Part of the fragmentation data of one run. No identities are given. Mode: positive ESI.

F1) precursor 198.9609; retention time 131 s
176.9750 [29]
174.9740 [77]
171.9670 [34]
166.9178 [36]
158.9734 [32]
156.9622 [100]
140.9438 [37]
138.9507 [62]
123.0806 [38]
122.9481 [31]
120.9551 [38]
117.0704 [40]
90.9499 [29]
63.9532 [32]

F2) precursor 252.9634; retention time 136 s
234.9529 [100]
217.9455 [23]
216.9331 [47]
199.1247 [33]
198.9302 [25]
191.9170 [31]
182.9368 [28]
174.9843 [22]
174.9658 [27]
145.0444 [28]
121.0663 [26]
117.0704 [25]
114.9546 [31]
112.9934 [29]

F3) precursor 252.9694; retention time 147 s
234.9505 [31]
217.9662 [34]
216.9393 [55]
210.9364 [30]
200.9300 [27]
198.9320 [100]
184.9317 [39]
176.9010 [33]
175.0977 [33]
143.0000 [27]
142.1729 [29]
130.0141 [29]
128.9971 [31]
91.0696 [35]

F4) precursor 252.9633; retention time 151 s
240.1880 [25]
234.9514 [42]
231.9259 [25]
216.9405 [48]
200.9252 [31]
198.9285 [100]
194.9233 [37]
180.9209 [28]
168.9753 [27]
142.0757 [31]
131.8771 [35]
128.0630 [33]
119.9609 [28]
112.9893 [26]

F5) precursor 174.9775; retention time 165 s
174.9737 [93]
157.9669 [32]
156.9636 [100]
150.9547 [35]
138.9527 [75]
138.9310 [34]
128.9565 [32]
122.9483 [46]
122.9328 [40]
120.9499 [38]
120.9263 [34]
116.9758 [35]
113.9688 [43]
110.8710 [34]

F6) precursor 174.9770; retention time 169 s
158.9715 [12]
157.9728 [19]
156.9610 [74]
150.9522 [13]
140.9580 [18]
138.9520 [100]
122.9504 [15]
120.9522 [34]
116.0970 [17]
106.9877 [16]
97.9587 [19]
92.9040 [14]
88.9472 [17]
51.0401 [13]

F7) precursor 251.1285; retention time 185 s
235.9492 [42]
234.9485 [100]
216.8513 [26]
214.9387 [34]
214.8973 [32]
210.9510 [34]
208.9986 [26]
198.9369 [56]
194.9707 [31]
194.9067 [36]
185.7854 [39]
164.1372 [27]
134.9392 [26]
93.0711 [27]

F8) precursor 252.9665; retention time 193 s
234.9487 [63]
217.9339 [30]
216.9352 [27]
208.9207 [27]
199.9149 [26]
198.9297 [100]
196.9486 [30]
192.8779 [28]
186.9373 [23]
181.9127 [31]
138.9661 [26]
122.9416 [24]
104.9583 [23]
93.0652 [26]

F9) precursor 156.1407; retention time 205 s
134.9391 [23]
125.9747 [30]
125.1317 [10]
124.9759 [100]
117.9335 [12]
116.9322 [54]
115.9742 [42]
106.9929 [36]
97.9588 [31]
91.0544 [17]

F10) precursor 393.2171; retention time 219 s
346.1219 [51]
338.8767 [56]
333.2252 [61]
297.8563 [58]
295.8639 [65]
295.1967 [48]
263.8501 [49]
253.1436 [52]
233.9184 [76]
224.9888 [51]
205.1382 [52]
150.0341 [61]
149.0233 [100]
140.1370 [67]

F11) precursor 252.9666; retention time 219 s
251.1399 [38]
234.9473 [43]
217.9574 [42]
216.9406 [100]
213.9184 [41]
202.9344 [38]
200.9179 [45]
197.0715 [50]
194.9582 [39]
185.8992 [37]
184.9669 [40]
154.0021 [42]
140.9179 [38]
133.9744 [38]

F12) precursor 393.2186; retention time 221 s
326.2538 [30]
314.2300 [33]
312.3805 [29]
312.2785 [35]
289.8864 [29]
276.0302 [38]
272.8682 [30]
250.9287 [32]
240.1017 [29]
207.1008 [33]
149.0221 [100]
140.1422 [29]
135.0085 [32]
109.1051 [37]

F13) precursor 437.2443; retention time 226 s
400.3961 [65]
342.3738 [75]
322.1898 [63]
299.1390 [80]
281.0760 [63]
277.0927 [73]
272.9340 [73]
256.1354 [67]
217.0886 [72]
201.1211 [63]
178.0518 [100]
164.9157 [78]
159.9718 [62]
110.0698 [77]

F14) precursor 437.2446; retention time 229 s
419.1943 [86]
403.2007 [96]
385.0928 [80]
379.8072 [100]
367.1873 [100]
349.1947 [78]
339.9842 [90]
338.4080 [75]
315.0243 [100]
277.1027 [71]
252.9189 [80]
231.1082 [73]
207.1524 [96]
163.0094 [73]

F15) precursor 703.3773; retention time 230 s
688.4915 [16]
664.9707 [15]
610.7944 [20]
597.5273 [14]
596.5255 [16]
578.1677 [17]
577.7802 [16]
549.9968 [25]
545.3669 [15]
311.1796 [26]
310.1766 [100]
241.1049 [14]
213.1215 [24]
179.0624 [15]

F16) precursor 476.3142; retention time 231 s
453.1565 [31]
409.8501 [36]
400.8184 [41]
368.4127 [39]
330.8390 [42]
319.6548 [43]
307.8382 [38]
217.0974 [33]
212.9241 [32]
202.0679 [35]
177.1077 [32]
163.0908 [30]
135.0894 [28]
133.0890 [100]

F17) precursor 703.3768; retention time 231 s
652.7053 [29]
642.1818 [22]
600.1480 [33]
592.7305 [25]
589.3193 [29]
586.7131 [31]
584.8297 [24]
574.5033 [22]
572.7205 [26]
464.8784 [27]
311.1809 [42]
310.1747 [100]
213.1223 [34]
195.1123 [24]

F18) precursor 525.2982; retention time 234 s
525.2906 [100]
469.2314 [13]
455.2180 [12]
417.1717 [13]
380.8514 [12]
361.1599 [13]
341.1597 [12]
318.8369 [11]
302.1345 [11]
203.0196 [11]
185.0888 [12]
171.1409 [11]
156.0516 [12]
103.0545 [11]

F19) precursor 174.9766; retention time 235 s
168.0952 [26]
142.9572 [32]
140.9535 [38]
139.9510 [38]
138.9779 [43]
138.9513 [100]
137.9638 [33]
135.0178 [31]
122.9572 [32]
121.9506 [43]
119.8955 [29]
118.9299 [40]
106.9600 [39]
88.9492 [40]

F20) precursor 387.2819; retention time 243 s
339.1043 [10]
328.8764 [9]
312.8875 [9]
282.9948 [11]
240.8858 [14]
239.0575 [11]
214.9125 [9]
212.1235 [11]
206.1343 [19]
205.1315 [100]
186.1464 [10]
178.1212 [35]
173.0732 [10]
156.1437 [14]

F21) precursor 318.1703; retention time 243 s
279.9828 [17]
277.1393 [15]
274.0171 [16]
270.0058 [17]
269.9244 [18]
265.1192 [16]
259.9819 [18]
256.9358 [16]
250.9163 [17]
206.1226 [18]
205.1298 [100]
199.1504 [15]
178.1256 [16]
161.0335 [17]

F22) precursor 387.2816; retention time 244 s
323.1623 [7]
303.8250 [11]
292.9170 [10]
269.1299 [8]
246.1532 [9]
242.0331 [8]
223.1478 [10]
214.8802 [10]
206.1322 [21]
205.1315 [100]
178.1223 [17]
137.1258 [9]
124.0077 [7]
107.0876 [8]

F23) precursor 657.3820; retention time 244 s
601.8313 [69]
588.2762 [74]
575.0711 [51]
574.1551 [54]
534.8122 [49]
532.3250 [54]
520.7296 [53]
462.8593 [61]
449.7269 [69]
362.8336 [49]
315.1445 [46]
269.1364 [46]
251.7270 [100]
205.1378 [61]

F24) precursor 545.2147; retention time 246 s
500.1818 [35]
444.1977 [20]
386.9815 [18]
378.1603 [17]
338.1534 [29]
335.1499 [17]
322.1264 [17]
321.1938 [17]
321.1277 [100]
278.1505 [17]
265.1288 [19]
248.1106 [19]
152.0685 [22]
134.0712 [16]

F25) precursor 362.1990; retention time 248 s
343.0627 [20]
322.9296 [20]
317.8814 [23]
263.9147 [24]
257.9670 [21]
253.2798 [20]
251.1904 [21]
203.0479 [20]
183.1480 [100]
181.1083 [22]
166.0909 [26]
156.1378 [80]
133.0849 [20]
100.0898 [24]

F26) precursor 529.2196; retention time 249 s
485.2066 [13]
484.1858 [44]
350.1399 [11]
339.1504 [16]
338.1517 [48]
322.1247 [34]
321.1219 [100]
304.1114 [19]
277.1593 [12]
277.1286 [16]
265.1285 [13]
213.0838 [11]
161.0839 [12]
136.0762 [21]

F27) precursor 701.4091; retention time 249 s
699.3969 [62]
665.2222 [62]
645.6967 [55]
580.8317 [57]
560.7471 [66]
536.3135 [57]
502.8101 [61]
500.7859 [59]
496.9274 [77]
356.1578 [61]
353.8965 [71]
311.1328 [66]
306.8541 [57]
113.0612 [100]

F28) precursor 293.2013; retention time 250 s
267.9005 [37]
262.1107 [38]
254.9457 [57]
240.1111 [34]
230.1052 [34]
212.0928 [100]
211.1303 [37]
198.1208 [39]
194.0860 [46]
184.1181 [34]
167.0698 [34]
161.1421 [34]
160.0878 [36]
156.1377 [65]

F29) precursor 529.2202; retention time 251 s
501.2117 [5]
485.1908 [8]
484.1871 [27]
441.1903 [5]
339.1565 [9]
338.1509 [31]
322.1257 [30]
321.1233 [100]
292.1499 [9]
291.1166 [5]
277.1331 [8]
265.1336 [9]
263.1173 [5]
136.0763 [13]

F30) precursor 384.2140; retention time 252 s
324.9180 [3]
230.9268 [4]
206.1379 [6]
205.1978 [3]
205.1317 [100]
184.1505 [5]
183.1495 [15]
180.8862 [4]
178.1196 [15]
175.1478 [4]
157.1425 [6]
156.1389 [6]
133.0851 [4]
128.1599 [4]

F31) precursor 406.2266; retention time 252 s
403.2648 [73]
403.2049 [76]
386.8056 [76]
381.6947 [80]
379.8073 [78]
368.0919 [82]
337.3728 [100]
336.1273 [71]
303.9465 [98]
297.2282 [71]
227.1136 [85]
225.1084 [80]
205.1379 [80]
166.0859 [89]

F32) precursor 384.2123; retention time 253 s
381.1816 [32]
374.1307 [21]
314.2160 [24]
285.8814 [28]
282.7302 [22]
206.1311 [43]
205.1287 [100]
188.1044 [20]
183.1417 [25]
178.1225 [27]
160.0399 [20]
134.0897 [27]
125.1183 [22]
102.0648 [31]

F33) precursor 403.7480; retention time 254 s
388.2865 [50]
388.1531 [58]
386.9385 [69]
368.0650 [42]
361.1976 [62]
323.9283 [94]
323.8567 [65]
312.1026 [58]
296.8302 [79]
293.1963 [65]
212.9241 [63]
161.8173 [83]
155.1032 [77]
133.0878 [100]

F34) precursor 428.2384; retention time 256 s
425.7224 [69]
425.2166 [100]
354.3833 [38]
345.2336 [37]
324.8530 [39]
315.9645 [39]
310.1926 [36]
235.1070 [53]
177.1156 [36]
166.0858 [45]
162.9153 [37]
137.0604 [36]
131.0669 [40]
113.0654 [36]

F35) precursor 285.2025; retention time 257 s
258.1590 [17]
240.1780 [29]
235.0309 [14]
234.9669 [15]
228.1181 [17]
212.1430 [37]
199.1318 [18]
198.1308 [38]
186.1238 [25]
185.1186 [100]
184.1131 [26]
145.0998 [15]
138.9216 [20]
119.0102 [16]

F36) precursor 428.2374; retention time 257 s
428.2335 [100]
422.8413 [22]
393.1610 [19]
390.3444 [19]
346.2295 [22]
330.8934 [22]
329.9021 [22]
317.9384 [25]
252.0714 [19]
198.1320 [24]
186.0920 [19]
144.0732 [25]
133.0863 [42]
103.0363 [19]

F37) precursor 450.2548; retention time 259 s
447.2374 [74]
410.2254 [71]
394.8760 [66]
388.7852 [68]
387.3581 [80]
371.0154 [66]
370.9541 [77]
352.2067 [100]
343.8231 [80]
263.1132 [77]
255.0507 [72]
188.0986 [77]
178.1477 [68]
102.0669 [82]

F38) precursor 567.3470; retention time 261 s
565.3099 [54]
495.8683 [68]
474.8445 [74]
468.6628 [100]
456.8504 [65]
450.8084 [58]
416.8224 [58]
413.4647 [71]
389.1934 [63]
375.1209 [57]
354.8561 [54]
324.8751 [62]
283.1824 [80]
142.9407 [55]

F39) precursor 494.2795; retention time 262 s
467.7194 [68]
458.2551 [68]
456.5269 [100]
442.8442 [81]
421.8107 [70]
398.8088 [77]
384.1172 [95]
359.9279 [86]
341.9948 [86]
266.1766 [82]
225.0667 [79]
186.0866 [81]
177.1210 [86]
148.1194 [74]

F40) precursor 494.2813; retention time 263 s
491.2736 [49]
435.8147 [69]
426.8985 [46]
414.0796 [55]
403.0688 [56]
397.8597 [50]
362.2082 [54]
333.3888 [49]
306.8437 [62]
175.1011 [46]
153.0576 [49]
144.0762 [100]
124.0830 [54]
109.0656 [66]

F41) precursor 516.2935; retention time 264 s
516.2905 [100]
514.2909 [17]
514.2413 [16]
431.8348 [16]
424.8856 [15]
423.9344 [15]
416.4358 [15]
401.9745 [14]
370.8920 [15]
364.1842 [17]
362.9470 [17]
335.1571 [14]
177.1155 [14]
124.0807 [16]

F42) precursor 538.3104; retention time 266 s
528.8996 [71]
516.5092 [70]
499.0100 [76]
480.8823 [84]
442.4958 [100]
433.8428 [84]
424.9962 [76]
419.0960 [75]
410.2486 [70]
406.8011 [68]
320.8974 [75]
189.0493 [97]
188.1009 [90]
120.0828 [87]

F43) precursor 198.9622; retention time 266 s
195.9832 [44]
156.9681 [100]
153.0008 [34]
149.0021 [34]
141.9640 [54]
140.9603 [37]
139.9508 [35]
138.9530 [59]
135.9697 [32]
133.0360 [32]
121.0860 [32]
120.9518 [60]
106.1032 [43]
96.9468 [33]

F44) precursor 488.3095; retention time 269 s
471.3245 [63]
428.8746 [78]
428.8416 [70]
422.8084 [63]
413.2709 [72]
398.8444 [100]
392.8385 [70]
334.0978 [85]
277.8917 [81]
215.1078 [70]
209.1164 [76]
184.0747 [63]
150.0927 [74]
132.9879 [63]

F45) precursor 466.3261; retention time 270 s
464.2559 [50]
413.2806 [66]
412.2815 [86]
386.8326 [53]
337.2470 [100]
327.8985 [44]
319.2395 [72]
309.2608 [43]
228.1433 [69]
227.1392 [80]
207.1351 [45]
199.1487 [74]
173.1410 [44]
135.1101 [44]

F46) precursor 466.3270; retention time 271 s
433.2008 [37]
414.2941 [54]
412.2852 [100]
405.2493 [41]
337.2483 [75]
319.2393 [42]
227.1384 [71]
213.1612 [47]
211.1435 [62]
209.1348 [64]
209.0444 [35]
187.1087 [36]
164.1090 [35]
161.1318 [37]

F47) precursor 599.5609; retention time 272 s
509.1179 [65]
504.2972 [83]
504.2615 [100]
488.1946 [60]
472.8205 [70]
434.8593 [58]
426.7338 [73]
410.9224 [55]
381.1424 [57]
283.0145 [55]
203.0904 [68]
144.0777 [72]
140.1454 [63]
107.9688 [77]

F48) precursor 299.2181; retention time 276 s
299.2179 [41]
260.9133 [41]
254.1924 [37]
240.1819 [42]
232.0987 [37]
226.1548 [37]
212.8835 [43]
212.1407 [41]
185.1212 [100]
184.1219 [43]
172.1056 [38]
164.9158 [44]
128.0270 [45]
60.8981 [41]

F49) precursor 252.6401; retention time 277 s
235.1624 [27]
234.9563 [100]
230.9300 [31]
216.9401 [27]
205.0070 [29]
184.9726 [31]
179.1080 [27]
154.9498 [31]
152.1113 [27]
135.1359 [34]
124.0655 [30]
123.0741 [27]
99.0473 [27]
95.0846 [29]

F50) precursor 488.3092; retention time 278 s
424.8289 [71]
413.3352 [64]
413.2712 [70]
410.8584 [66]
402.8295 [80]
354.9311 [64]
354.8824 [68]
338.8369 [100]
334.8334 [80]
253.1249 [75]
230.1171 [71]
187.2424 [64]
175.1110 [70]
160.0375 [88]

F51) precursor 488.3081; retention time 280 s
470.2825 [100]
450.1152 [90]
443.8372 [86]
428.8467 [78]
410.8235 [97]
396.8396 [78]
373.4610 [86]
353.3651 [72]
276.1658 [88]
235.0797 [88]
229.0493 [85]
157.0177 [86]
134.0965 [76]
93.0633 [78]

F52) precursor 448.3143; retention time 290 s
446.2639 [83]
421.2301 [86]
388.3531 [71]
379.8769 [79]
353.1518 [74]
338.1810 [81]
300.2070 [76]
293.2269 [90]
290.9038 [100]
265.1351 [83]
254.2055 [90]
213.1587 [84]
211.1475 [76]
209.1336 [83]

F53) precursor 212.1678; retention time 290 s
206.9404 [63]
180.1133 [36]
176.9818 [56]
158.9715 [47]
120.9482 [88]
115.9662 [100]
110.9758 [49]
106.9702 [69]
105.0011 [68]
97.9587 [64]
96.9919 [61]
88.9510 [69]

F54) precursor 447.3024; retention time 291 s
343.9556 [69]
339.2911 [71]
326.7106 [100]
316.2019 [88]
288.8978 [69]
227.1427 [64]
220.0488 [71]
189.1262 [71]
171.1123 [62]
152.0670 [76]
151.0501 [91]
144.9296 [64]
125.0939 [79]
123.0808 [81]

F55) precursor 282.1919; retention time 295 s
266.2740 [15]
253.0582 [18]
239.1436 [16]
210.1249 [16]
189.1289 [19]
186.1273 [21]
185.1159 [48]
184.1119 [100]
175.1162 [20]
172.0874 [16]
170.0776 [16]
164.9567 [18]
158.9314 [17]
115.1511 [25]

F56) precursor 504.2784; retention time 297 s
433.1971 [80]
425.2472 [74]
413.2015 [84]
408.8718 [90]
400.2609 [78]
391.2888 [82]
374.2347 [100]
330.7631 [90]
307.1438 [80]
285.8781 [92]
283.1253 [78]
271.1582 [84]
139.0577 [94]
113.0592 [80]

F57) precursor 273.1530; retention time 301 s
271.1089 [67]
260.9744 [78]
253.0424 [61]
251.0612 [62]
247.2849 [86]
216.9399 [94]
213.9389 [62]
198.9357 [69]
198.9304 [100]
186.1056 [69]
164.0887 [65]
156.0391 [61]
124.0055 [67]
121.0884 [79]

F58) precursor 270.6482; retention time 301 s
244.1341 [92]
227.1766 [78]
222.1381 [88]
206.0968 [100]
205.9682 [85]
175.9679 [69]
169.0151 [78]
153.1217 [88]
151.9737 [69]
133.0982 [69]
124.0875 [73]
123.0808 [73]
113.9871 [80]
91.0544 [69]

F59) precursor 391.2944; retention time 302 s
389.2481 [100]
389.2127 [33]
328.1728 [35]
314.8478 [32]
302.9377 [33]
297.9286 [37]
289.1313 [38]
283.0382 [34]
274.9897 [37]
269.8520 [59]
261.1287 [48]
211.1389 [38]
139.8498 [33]
138.1392 [36]

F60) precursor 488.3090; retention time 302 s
471.2852 [45]
470.2860 [100]
454.2774 [37]
422.8780 [39]
422.1375 [42]
414.2717 [68]
413.2666 [67]
412.2732 [37]
410.8580 [47]
372.9035 [38]
356.1955 [38]
332.9420 [35]
332.8706 [38]
291.1178 [38]

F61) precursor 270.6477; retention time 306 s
244.1324 [100]
242.0359 [87]
222.1342 [81]
215.1836 [71]
203.9222 [82]
201.1549 [71]
193.1018 [81]
191.1156 [71]
188.1037 [98]
178.9478 [95]
174.0903 [79]
171.0939 [74]
123.0806 [71]
105.0681 [71]

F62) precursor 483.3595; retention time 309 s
412.2821 [85]
404.3687 [33]
359.8712 [42]
352.1989 [33]
337.2505 [100]
336.9342 [39]
319.2429 [46]
304.1999 [66]
227.1422 [59]
186.1300 [36]
172.0874 [40]
149.0995 [37]
133.0982 [35]
114.0581 [33]

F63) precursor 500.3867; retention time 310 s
456.2887 [91]
426.8123 [98]
392.3287 [82]
388.1062 [100]
337.2448 [76]
300.8247 [84]
289.0094 [80]
261.1126 [76]
184.1126 [87]
154.0911 [91]
140.1418 [100]
137.0256 [96]
133.0936 [84]
117.0921 [89]

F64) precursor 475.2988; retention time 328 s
430.2896 [51]
397.1886 [53]
390.8281 [53]
377.3287 [67]
373.2291 [59]
350.0283 [53]
305.2108 [64]
266.1375 [59]
252.9062 [53]
250.1772 [100]
236.9846 [56]
206.9491 [61]
166.0500 [63]
153.0551 [52]

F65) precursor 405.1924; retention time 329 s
403.2130 [41]
376.3747 [35]
368.0844 [30]
368.0506 [29]
361.1600 [30]
350.0380 [100]
342.2636 [32]
332.0204 [43]
328.1513 [34]
310.9064 [32]
293.1386 [34]
291.1893 [42]
265.0706 [32]
204.9270 [30]

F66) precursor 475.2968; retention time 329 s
475.2907 [100]
391.0566 [34]
334.1817 [37]
332.3977 [34]
304.8738 [29]
300.8594 [30]
294.0731 [39]
290.9890 [34]
265.9560 [35]
251.1780 [31]
250.1747 [54]
211.0031 [34]
195.0235 [31]
135.1142 [28]

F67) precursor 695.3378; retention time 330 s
598.9203 [64]
577.2404 [77]
526.9845 [98]
521.7023 [68]
426.1918 [70]
424.8041 [77]
410.9753 [79]
407.2034 [64]
366.0482 [79]
345.9112 [66]
293.1046 [64]
249.1256 [98]
192.1187 [70]
153.0700 [100]

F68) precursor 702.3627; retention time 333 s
699.3636 [17]
691.8060 [26]
617.0521 [18]
592.0613 [17]
572.3102 [17]
540.7379 [20]
465.8438 [20]
399.0070 [22]
282.2741 [19]
263.2457 [17]
262.2513 [100]
245.2232 [38]
175.1159 [18]
125.0158 [23]

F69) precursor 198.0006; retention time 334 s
194.9814 [34]
191.0027 [38]
178.9850 [30]
174.9737 [25]
158.9673 [31]
158.9280 [36]
157.9592 [27]
156.9644 [100]
140.9887 [31]
140.9604 [30]
138.9562 [34]
122.9505 [28]
120.9504 [35]
106.9907 [39]

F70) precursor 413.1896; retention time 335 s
384.0426 [56]
367.0537 [36]
366.0299 [47]
351.3814 [30]
322.9886 [100]
318.8049 [34]
280.2585 [31]
270.2249 [31]
263.2549 [29]
262.2527 [71]
245.1145 [33]
245.0833 [31]
119.0819 [53]
111.1226 [36]

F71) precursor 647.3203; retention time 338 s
595.2676 [21]
589.8461 [21]
516.7451 [24]
482.8271 [25]
443.2336 [26]
437.1938 [25]
430.7935 [25]
368.0493 [100]
350.0399 [20]
341.3251 [22]
331.2084 [20]
262.2541 [22]
209.1136 [20]
139.1164 [21]

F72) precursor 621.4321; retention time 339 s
572.1917 [67]
520.5750 [63]
507.4489 [65]
495.3182 [67]
441.0280 [70]
438.2236 [68]
428.0588 [60]
293.1554 [89]
281.2728 [93]
280.2657 [72]
262.2458 [81]
199.1305 [100]
175.1368 [75]
123.1160 [84]

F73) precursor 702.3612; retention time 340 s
702.3687 [8]
700.3528 [15]
699.3622 [9]
533.1428 [7]
510.0529 [6]
280.2637 [36]
268.2132 [6]
263.2551 [22]
262.2530 [100]
261.0357 [8]
245.2254 [16]
233.2328 [6]
208.2051 [6]
146.0531 [6]

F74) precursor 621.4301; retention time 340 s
538.1406 [71]
532.7523 [72]
515.8904 [71]
484.9813 [71]
477.0760 [95]
471.9168 [100]
455.9614 [76]
434.3328 [64]
429.0273 [74]
266.1084 [64]
209.0992 [67]
203.1728 [67]
165.0820 [67]
97.0704 [83]

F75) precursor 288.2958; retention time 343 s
282.8642 [50]
263.0460 [51]
201.0804 [50]
188.1035 [54]
182.9048 [49]
180.9612 [49]
164.1296 [49]
141.0599 [49]
132.0715 [47]
126.0083 [52]
118.9212 [47]
106.0893 [100]
102.0934 [52]
100.9739 [49]

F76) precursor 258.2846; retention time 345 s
207.8521 [93]
198.9345 [76]
192.9334 [73]
174.1484 [83]
173.9488 [85]
172.9528 [75]
165.0718 [76]
165.0488 [100]
160.1180 [97]
157.1001 [73]
155.0786 [76]
147.0990 [88]
133.0455 [75]
45.0516 [75]

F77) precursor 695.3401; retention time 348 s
574.0787 [62]
561.6054 [60]
549.3484 [57]
535.2771 [73]
525.1079 [59]
435.2249 [65]
417.2244 [71]
356.1777 [100]
288.9315 [60]
257.0472 [59]
183.1443 [65]
163.0572 [60]
147.1061 [64]
145.8127 [81]

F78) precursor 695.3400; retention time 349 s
661.4092 [84]
533.2717 [90]
519.4817 [81]
499.3044 [71]
437.1963 [71]
435.1920 [100]
434.8848 [69]
369.1964 [78]
261.2285 [86]
249.0596 [98]
243.2206 [69]
232.9030 [67]
178.1662 [69]
98.0317 [69]

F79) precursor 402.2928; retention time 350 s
342.2600 [23]
300.2524 [14]
290.1546 [16]
288.2085 [13]
287.2035 [25]
286.2034 [39]
249.1038 [14]
230.1377 [100]
193.0110 [13]
174.1065 [14]
174.0754 [59]
165.0790 [14]
132.0694 [14]
62.0059 [14]

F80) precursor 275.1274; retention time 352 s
221.9100 [37]
216.9411 [61]
198.9286 [61]
194.9152 [37]
187.0056 [46]
180.9533 [48]
164.9236 [42]
163.0885 [40]
161.0185 [36]
160.8897 [36]
136.9209 [42]
132.0925 [48]
131.0016 [100]
109.0637 [37]

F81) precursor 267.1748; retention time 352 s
254.8887 [24]
249.9872 [33]
189.1264 [29]
183.0699 [30]
180.8970 [22]
179.1106 [33]
172.1189 [39]
158.0371 [29]
149.0390 [24]
136.0606 [25]
135.0827 [31]
127.0023 [27]
110.9738 [21]
98.9844 [100]

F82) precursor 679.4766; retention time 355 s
617.1419 [74]
575.2048 [74]
414.2620 [78]
367.1951 [100]
324.1721 [74]
303.1525 [85]
263.2321 [83]
247.1190 [81]
233.2159 [74]
178.1634 [74]
164.0607 [80]
145.0494 [76]
124.1207 [85]
118.1368 [81]

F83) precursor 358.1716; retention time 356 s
317.1370 [46]
293.0432 [46]
289.9171 [49]
275.1361 [51]
259.0894 [48]
244.9339 [49]
237.0492 [56]
228.0582 [100]
210.0472 [51]
205.1237 [55]
194.0962 [53]
147.0362 [49]
145.1022 [45]
123.1184 [47]

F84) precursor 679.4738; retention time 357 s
677.4134 [56]
497.3317 [51]
453.9535 [49]
391.2179 [51]
283.2036 [54]
261.2151 [100]
260.2179 [55]
237.0277 [53]
231.2112 [51]
164.0632 [52]
159.1147 [53]
151.0355 [58]
147.1171 [58]
107.0835 [48]

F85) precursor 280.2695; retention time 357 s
224.1296 [100]
194.9095 [31]
193.1048 [34]
189.0605 [31]
174.8924 [31]
173.0469 [38]
149.0228 [58]
142.9930 [40]
142.9525 [35]
139.0038 [31]
107.0815 [34]
98.9601 [30]
96.0807 [37]
93.0710 [31]

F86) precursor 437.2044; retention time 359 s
377.2280 [54]
371.1258 [58]
319.0250 [55]
303.1279 [100]
267.1611 [62]
260.9387 [65]
256.9131 [58]
251.1966 [54]
238.0427 [56]
221.1216 [60]
172.0898 [56]
170.0074 [54]
161.1394 [54]
131.0076 [57]

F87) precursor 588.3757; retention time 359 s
511.5998 [27]
497.8460 [24]
485.2678 [27]
405.2980 [33]
403.9761 [26]
396.2210 [26]
371.8931 [28]
351.1982 [24]
293.0564 [25]
289.1512 [26]
235.9469 [25]
184.0726 [100]
147.1253 [26]
129.0377 [30]

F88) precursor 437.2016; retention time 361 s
422.8949 [70]
422.7721 [80]
407.8424 [80]
394.6584 [92]
366.1854 [77]
337.8850 [81]
337.0624 [80]
314.1139 [81]
294.8245 [78]
291.9745 [81]
262.9073 [100]
167.9896 [73]
155.0142 [91]
145.1023 [72]

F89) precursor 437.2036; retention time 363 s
435.1903 [79]
435.1585 [71]
350.8372 [83]
305.1313 [69]
287.1821 [76]
281.8945 [100]
265.0124 [91]
261.1644 [81]
250.1918 [88]
224.0498 [79]
224.0170 [83]
203.9198 [71]
194.0853 [81]
182.0956 [83]

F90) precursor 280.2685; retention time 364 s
230.8965 [49]
224.1282 [100]
201.0648 [45]
198.9762 [48]
194.0835 [43]
161.1674 [42]
150.0903 [64]
149.0236 [39]
133.1026 [41]
109.0636 [43]
107.0485 [43]
104.1086 [45]
100.0779 [43]
91.0582 [41]

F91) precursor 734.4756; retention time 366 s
654.3022 [13]
606.2281 [12]
518.5151 [16]
455.1834 [16]
454.1649 [15]
438.2637 [12]
438.1976 [39]
437.1909 [100]
375.1472 [12]
329.1682 [15]
322.0466 [15]
262.2585 [16]
222.8800 [12]
134.0895 [13]

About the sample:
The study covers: Acropora, Porites
Acquired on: maXis
Study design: Coral holobionts on remote reef islands were sampled along transects across the interface with competing algae or other corals. Samples A to E run from coral, through the interaction zone, into the competitor. The study tests how self versus non-self interactions change the coral metabolome.
Extract: 70% methanol
Setting: Vostok island
Transect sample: A
Material: coral or algae tissue disc
Method: maXis qTOF positive mode
Dataset: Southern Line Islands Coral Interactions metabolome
